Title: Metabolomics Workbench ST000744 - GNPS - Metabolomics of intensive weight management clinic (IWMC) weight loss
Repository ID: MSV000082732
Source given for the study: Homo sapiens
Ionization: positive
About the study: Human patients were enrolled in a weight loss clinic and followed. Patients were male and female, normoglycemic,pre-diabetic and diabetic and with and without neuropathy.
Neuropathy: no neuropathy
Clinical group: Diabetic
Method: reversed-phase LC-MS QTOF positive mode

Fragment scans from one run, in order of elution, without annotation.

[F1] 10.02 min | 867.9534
strong (>30%): 88.113 551.500 563.795 564.803 577.524 578.518 579.525 580.534 611.895 799.674

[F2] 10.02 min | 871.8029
strong (>30%): 573.486 574.490 575.501 576.505 597.487 598.490 600.505 854.729
medium (5-30%): 572.476 836.722

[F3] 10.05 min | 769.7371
strong (>30%): 495.441 496.445 524.476 552.507
medium (5-30%): 467.407 468.414 523.471 551.504
weak (<5%): 580.539

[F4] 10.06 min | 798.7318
strong (>30%): 798.737
medium (5-30%): 497.443 498.454 523.470 524.470 525.468 552.495 579.526 580.527 581.528

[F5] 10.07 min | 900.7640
strong (>30%): 601.511 602.520 603.526 604.533 883.751
medium (5-30%): 577.515 578.515 599.501 600.502 605.531

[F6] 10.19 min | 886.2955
strong (>30%): 581.835 867.837 886.298
medium (5-30%): 563.506 564.511 589.521 613.893 868.834 869.754 877.721

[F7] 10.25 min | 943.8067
strong (>30%): 88.113
medium (5-30%): 89.115 601.521 602.517 631.569 632.566
weak (<5%): 576.504 628.535 926.794

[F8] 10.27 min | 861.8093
strong (>30%): 561.489 562.492 563.504 564.507 576.507 588.508 601.520 602.523
medium (5-30%): 587.504 844.750

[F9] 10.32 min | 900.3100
strong (>30%): 577.518 578.524 579.526 601.518 603.534 626.522 883.769
medium (5-30%): 600.506 627.526 882.763

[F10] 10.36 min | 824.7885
strong (>30%): 524.471 525.480 550.488 551.493 578.522 579.526
medium (5-30%): 523.470 549.485 552.506 553.509

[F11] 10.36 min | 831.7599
strong (>30%): 549.489 551.503 575.506 577.517
medium (5-30%): 313.270 501.461 603.535 813.734
weak (<5%): 547.469

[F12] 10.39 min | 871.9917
strong (>30%): 551.496 573.472 575.503 599.488 599.512 600.510 601.526 855.722 855.777
medium (5-30%): 857.749

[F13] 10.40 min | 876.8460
strong (>30%): 575.503 576.507 577.511 578.521 579.525 601.519 602.522 603.525 859.768
medium (5-30%): 605.542

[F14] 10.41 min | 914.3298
strong (>30%): 609.867 610.874 611.880 914.328
medium (5-30%): 612.886 613.891
weak (<5%): 608.859 895.867 896.877

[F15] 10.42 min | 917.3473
strong (>30%): 612.885 613.892 917.346
medium (5-30%): 611.880 614.896

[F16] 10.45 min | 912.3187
strong (>30%): 591.537 894.867 912.316
medium (5-30%): 607.857 608.860 609.868 610.876 613.519 625.518 895.772

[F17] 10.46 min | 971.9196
strong (>30%): 88.113
medium (5-30%): 89.116 954.792
weak (<5%): 968.776

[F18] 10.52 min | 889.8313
strong (>30%): 589.521 590.523 591.536 592.539 601.521 602.524
medium (5-30%): 576.507 604.539 616.537 872.775

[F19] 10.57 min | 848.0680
strong (>30%): 549.488 550.499 551.500 574.488 575.512 577.516
medium (5-30%): 548.476 573.495 574.507 576.510

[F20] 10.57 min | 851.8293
strong (>30%): 551.505 552.508 577.520 578.523
medium (5-30%): 550.493
weak (<5%): 549.489 580.539 606.555 834.762

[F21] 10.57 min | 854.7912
strong (>30%): 854.799
medium (5-30%): 552.506 553.509 554.512 555.516 578.522 579.527 580.528 581.535
weak (<5%): 577.521

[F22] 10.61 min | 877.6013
strong (>30%): 576.510 577.520 578.523 580.539 603.537 604.540
medium (5-30%): 575.506 579.537 606.557 860.784

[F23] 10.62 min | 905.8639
strong (>30%): 603.529 604.537 605.543 606.547 607.558
medium (5-30%): 602.524 608.562 631.557 632.564 888.803

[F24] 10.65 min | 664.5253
strong (>30%): 369.354 552.334
medium (5-30%): 147.121 496.272 607.404 608.391 608.410 629.514 647.579 647.672

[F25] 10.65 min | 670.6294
strong (>30%): 370.354 371.359 372.362 670.633
medium (5-30%): 369.350 373.363

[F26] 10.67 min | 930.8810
strong (>30%): 601.518 605.543 606.553 607.557 628.538 629.543 630.554 631.558 633.578 913.814

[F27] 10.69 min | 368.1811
strong (>30%): 88.112 89.115
medium (5-30%): 90.118 102.089 102.129 323.317
weak (<5%): 256.209

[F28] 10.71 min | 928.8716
strong (>30%): 605.550 627.536 629.551 655.566 911.808
medium (5-30%): 577.520 579.534 601.519 603.535 631.567

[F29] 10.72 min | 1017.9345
strong (>30%): 1017.938
medium (5-30%): 369.351
weak (<5%): 649.599 883.788 935.808 957.695 959.788 959.822

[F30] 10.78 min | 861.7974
strong (>30%): 577.517 579.533 605.549 861.798
medium (5-30%): 563.546 564.539
weak (<5%): 588.528 588.559 844.768 857.747

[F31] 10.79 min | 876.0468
strong (>30%): 575.502 576.505 577.518 578.518 601.521 602.521 603.535
medium (5-30%): 604.543 858.762

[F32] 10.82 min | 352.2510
strong (>30%): 74.098

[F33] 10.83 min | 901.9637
strong (>30%): 601.525 602.524 603.534 604.541
medium (5-30%): 577.510 578.536 600.497 884.756 884.798 884.909

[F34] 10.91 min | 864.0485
strong (>30%): 563.543 564.545 589.555 590.560
medium (5-30%): 565.560 577.522 578.523 604.539 846.797 846.825

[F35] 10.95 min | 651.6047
strong (>30%): 651.609
medium (5-30%): 363.329 369.355
weak (<5%): 81.070 175.150 243.212 285.263 349.307 375.327 389.331

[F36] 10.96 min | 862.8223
strong (>30%): 563.536 565.553 589.552 862.814
medium (5-30%): 575.501 577.518 591.572 603.536 845.791
weak (<5%): 561.521

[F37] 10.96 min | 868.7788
strong (>30%): 580.538 581.540
medium (5-30%): 579.533

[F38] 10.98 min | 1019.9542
strong (>30%): 369.352 1019.952
medium (5-30%): 937.821
weak (<5%): 737.703 912.779 912.817

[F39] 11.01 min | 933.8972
strong (>30%): 604.540 606.555 632.571 633.582 634.586
medium (5-30%): 578.523 603.535 605.550 631.566 660.601

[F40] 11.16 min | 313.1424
strong (>30%): 91.055 149.021 313.143
medium (5-30%): 105.027 121.029 205.084 222.122 239.073 281.248 296.168

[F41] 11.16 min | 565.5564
strong (>30%): 565.557
medium (5-30%): 281.294 282.283 310.308 327.347
weak (<5%): 286.174 287.176 299.315 309.322 548.338

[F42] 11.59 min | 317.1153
strong (>30%): 317.116
medium (5-30%): 256.969
weak (<5%): 128.950 186.995 257.953 258.253 299.157 300.155 300.241 300.265

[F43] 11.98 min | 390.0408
strong (>30%): 88.114 149.021 329.966 355.074 355.249 355.286 373.202 373.321
medium (5-30%): 372.298 373.242
